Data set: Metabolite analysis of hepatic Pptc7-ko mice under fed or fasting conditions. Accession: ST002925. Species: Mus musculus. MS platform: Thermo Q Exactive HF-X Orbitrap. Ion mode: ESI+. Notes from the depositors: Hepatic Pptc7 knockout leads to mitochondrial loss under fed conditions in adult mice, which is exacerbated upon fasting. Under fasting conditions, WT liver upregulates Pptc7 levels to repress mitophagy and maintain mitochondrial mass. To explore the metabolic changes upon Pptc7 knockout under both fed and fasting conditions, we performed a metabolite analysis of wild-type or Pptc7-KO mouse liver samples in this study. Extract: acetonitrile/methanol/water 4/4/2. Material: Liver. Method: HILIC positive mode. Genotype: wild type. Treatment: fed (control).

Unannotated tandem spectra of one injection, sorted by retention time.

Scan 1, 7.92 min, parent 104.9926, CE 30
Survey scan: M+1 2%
* 59.006,49
* 60.081,71
* 60.984,45
* 61.085,100

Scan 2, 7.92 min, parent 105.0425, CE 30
* 58.066,16
* 59.069,8
* 60.081,67
* 61.085,100

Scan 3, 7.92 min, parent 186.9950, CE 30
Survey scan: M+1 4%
* 104.993,100

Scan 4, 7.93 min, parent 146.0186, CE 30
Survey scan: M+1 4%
* 51.513,84
* 59.222,73
* 70.307,100
* 88.968,76
* 102.807,79
* 121.966,93
* 130.666,89

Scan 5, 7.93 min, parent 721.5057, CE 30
* 59.061,100
* 146.982,2
* 184.073,1

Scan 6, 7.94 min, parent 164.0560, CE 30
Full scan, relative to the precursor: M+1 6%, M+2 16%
* 58.066,1
* 98.097,1
* 104.053,3
* 164.056,100

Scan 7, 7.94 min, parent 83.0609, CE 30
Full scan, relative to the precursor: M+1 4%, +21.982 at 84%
* 55.030,1
* 55.934,1
* 56.050,4
* 64.061,1
* 83.061,100

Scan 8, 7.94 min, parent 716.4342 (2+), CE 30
* 99.044,6
* 109.029,2
* 109.065,2
* 111.044,12
* 113.060,10
* 117.091,4
* 131.070,8
* 133.086,100
* 134.089,3
* 137.060,8
* 139.075,2
* 151.096,3
* 155.070,11
* 175.096,5
* 177.112,23
* 195.123,5
* 199.096,6
* 221.138,3
* 239.149,5
* 243.123,4
* 283.175,4
* 287.148,4
* 327.201,3
* 331.175,4
* 375.201,4
* 419.227,3
* 463.254,2
* 1393.735,2

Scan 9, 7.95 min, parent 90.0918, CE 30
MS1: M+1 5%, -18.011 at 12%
* 57.058,2
* 70.066,8
* 72.081,100
* 90.092,50

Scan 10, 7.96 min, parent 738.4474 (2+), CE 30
* 111.044,12
* 113.060,9
* 117.091,3
* 125.060,2
* 131.070,9
* 133.086,100
* 134.089,3
* 137.060,9
* 139.075,3
* 151.096,3
* 153.054,3
* 155.070,12
* 157.086,3
* 175.096,6
* 177.112,23
* 181.086,2
* 195.122,4
* 199.096,7
* 221.138,3
* 239.149,5
* 243.122,5
* 283.175,4
* 287.149,4
* 327.201,3
* 331.175,5
* 375.201,4
* 419.227,2
* 1437.772,3

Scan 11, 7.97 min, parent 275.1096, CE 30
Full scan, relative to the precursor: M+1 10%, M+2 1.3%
* 217.104,7
* 275.110,100

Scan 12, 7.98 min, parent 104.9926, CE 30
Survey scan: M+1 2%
* 59.782,41
* 60.081,96
* 61.085,100
* 62.501,39
* 69.709,37

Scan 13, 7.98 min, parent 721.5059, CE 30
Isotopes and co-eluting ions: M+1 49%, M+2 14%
* 59.061,100
* 146.982,2
* 184.073,2

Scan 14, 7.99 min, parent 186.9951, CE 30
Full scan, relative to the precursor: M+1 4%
* 104.993,100
* 146.019,1

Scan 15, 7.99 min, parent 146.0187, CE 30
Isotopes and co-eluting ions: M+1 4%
* 56.049,85
* 73.914,100
* 82.028,93
* 108.139,90
* 122.910,79
* 127.020,94

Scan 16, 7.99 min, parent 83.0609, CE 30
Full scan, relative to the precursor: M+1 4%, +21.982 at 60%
* 56.050,3
* 68.914,1
* 83.061,100

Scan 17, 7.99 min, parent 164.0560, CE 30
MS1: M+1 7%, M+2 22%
* 58.066,1
* 72.081,1
* 98.097,1
* 104.053,3
* 164.056,100

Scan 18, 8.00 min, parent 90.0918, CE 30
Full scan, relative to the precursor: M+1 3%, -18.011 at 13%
* 56.050,1
* 57.058,2
* 70.066,8
* 72.081,100
* 90.092,49

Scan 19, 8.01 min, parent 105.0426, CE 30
* 59.069,26
* 60.081,93
* 61.085,100
* 61.935,20

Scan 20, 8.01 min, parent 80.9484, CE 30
* 53.039,3
* 54.034,23
* 79.055,4
* 80.948,100

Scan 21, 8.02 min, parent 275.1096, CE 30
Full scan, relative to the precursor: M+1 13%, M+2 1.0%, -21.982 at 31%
* 217.105,7
* 275.110,100

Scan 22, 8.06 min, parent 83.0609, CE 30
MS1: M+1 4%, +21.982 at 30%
* 56.050,3
* 83.061,100

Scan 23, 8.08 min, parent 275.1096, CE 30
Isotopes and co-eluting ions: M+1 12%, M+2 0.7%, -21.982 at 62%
* 217.104,7
* 275.110,100

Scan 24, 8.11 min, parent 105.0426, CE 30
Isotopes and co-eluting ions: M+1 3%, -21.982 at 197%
* 53.917,14
* 59.069,14
* 60.082,83
* 61.085,100

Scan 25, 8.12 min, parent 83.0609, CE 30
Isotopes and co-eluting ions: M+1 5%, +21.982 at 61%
* 56.050,4
* 83.061,100

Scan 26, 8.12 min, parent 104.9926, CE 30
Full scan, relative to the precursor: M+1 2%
* 60.081,70
* 61.085,100
* 63.896,16

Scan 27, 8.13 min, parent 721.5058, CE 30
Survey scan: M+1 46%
* 59.061,100

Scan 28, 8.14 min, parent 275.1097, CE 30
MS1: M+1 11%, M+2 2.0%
* 217.105,7
* 275.110,100

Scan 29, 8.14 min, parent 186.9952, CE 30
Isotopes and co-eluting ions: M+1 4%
* 104.993,100
* 146.019,1

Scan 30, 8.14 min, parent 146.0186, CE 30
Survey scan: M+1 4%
* 58.027,77
* 65.889,85
* 104.993,81
* 105.089,81
* 107.136,89
* 121.124,100
* 135.836,98

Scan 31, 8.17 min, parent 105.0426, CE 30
* 60.081,76
* 61.085,100
* 99.047,30

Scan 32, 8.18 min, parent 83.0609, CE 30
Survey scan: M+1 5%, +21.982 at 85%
* 56.050,4
* 72.993,1
* 83.061,100

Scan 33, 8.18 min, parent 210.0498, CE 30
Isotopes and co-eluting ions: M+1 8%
* 151.123,1
* 168.077,1
* 193.133,1
* 210.050,100

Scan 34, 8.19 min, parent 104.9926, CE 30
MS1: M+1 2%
* 60.081,100
* 61.085,99
* 95.961,35

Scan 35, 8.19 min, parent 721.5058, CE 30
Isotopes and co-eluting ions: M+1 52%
* 59.061,100

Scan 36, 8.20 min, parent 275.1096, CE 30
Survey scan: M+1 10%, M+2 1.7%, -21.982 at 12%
* 217.104,8
* 275.110,100

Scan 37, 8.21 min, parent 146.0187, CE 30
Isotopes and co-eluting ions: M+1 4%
* 57.028,91
* 107.902,83
* 134.879,100

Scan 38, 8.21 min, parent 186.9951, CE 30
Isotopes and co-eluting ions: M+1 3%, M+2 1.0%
* 104.993,100

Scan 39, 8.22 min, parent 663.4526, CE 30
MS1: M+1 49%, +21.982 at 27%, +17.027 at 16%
* 57.071,3
* 383.140,8
* 439.203,42
* 495.265,100
* 551.328,15

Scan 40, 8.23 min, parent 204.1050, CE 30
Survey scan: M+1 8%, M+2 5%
* 98.097,1
* 204.105,100

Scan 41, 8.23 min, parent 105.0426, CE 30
* 60.081,62
* 61.085,100
* 68.934,22

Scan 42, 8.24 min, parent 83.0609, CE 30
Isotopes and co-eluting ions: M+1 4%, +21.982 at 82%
* 55.055,1
* 56.050,4
* 58.946,1
* 83.061,100

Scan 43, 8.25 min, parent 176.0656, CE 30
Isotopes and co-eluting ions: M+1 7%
* 87.045,1
* 117.055,2
* 135.003,2
* 176.066,100

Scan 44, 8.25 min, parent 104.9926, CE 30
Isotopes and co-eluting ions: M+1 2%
* 60.081,63
* 61.085,100
* 104.993,30

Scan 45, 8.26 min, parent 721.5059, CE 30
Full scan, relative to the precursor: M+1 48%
* 59.061,100
* 146.982,2

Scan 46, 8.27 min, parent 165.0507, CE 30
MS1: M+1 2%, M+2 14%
* 103.055,1
* 107.049,1
* 120.020,1
* 120.081,100
* 125.025,2
* 131.049,4
* 142.035,2
* 143.036,7
* 149.060,2

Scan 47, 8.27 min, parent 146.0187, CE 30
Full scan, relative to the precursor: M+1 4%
* 84.081,100
* 104.993,48
* 113.007,38

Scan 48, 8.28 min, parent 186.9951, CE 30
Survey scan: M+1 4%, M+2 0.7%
* 104.993,100

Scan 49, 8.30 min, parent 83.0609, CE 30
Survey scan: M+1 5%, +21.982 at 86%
* 56.050,4
* 83.061,100

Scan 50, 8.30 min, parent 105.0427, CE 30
* 51.165,24
* 52.532,21
* 55.356,23
* 60.081,55
* 61.085,100
* 81.398,25
* 89.443,22
* 102.702,25

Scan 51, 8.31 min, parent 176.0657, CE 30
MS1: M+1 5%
* 117.055,1
* 135.003,1
* 176.066,100
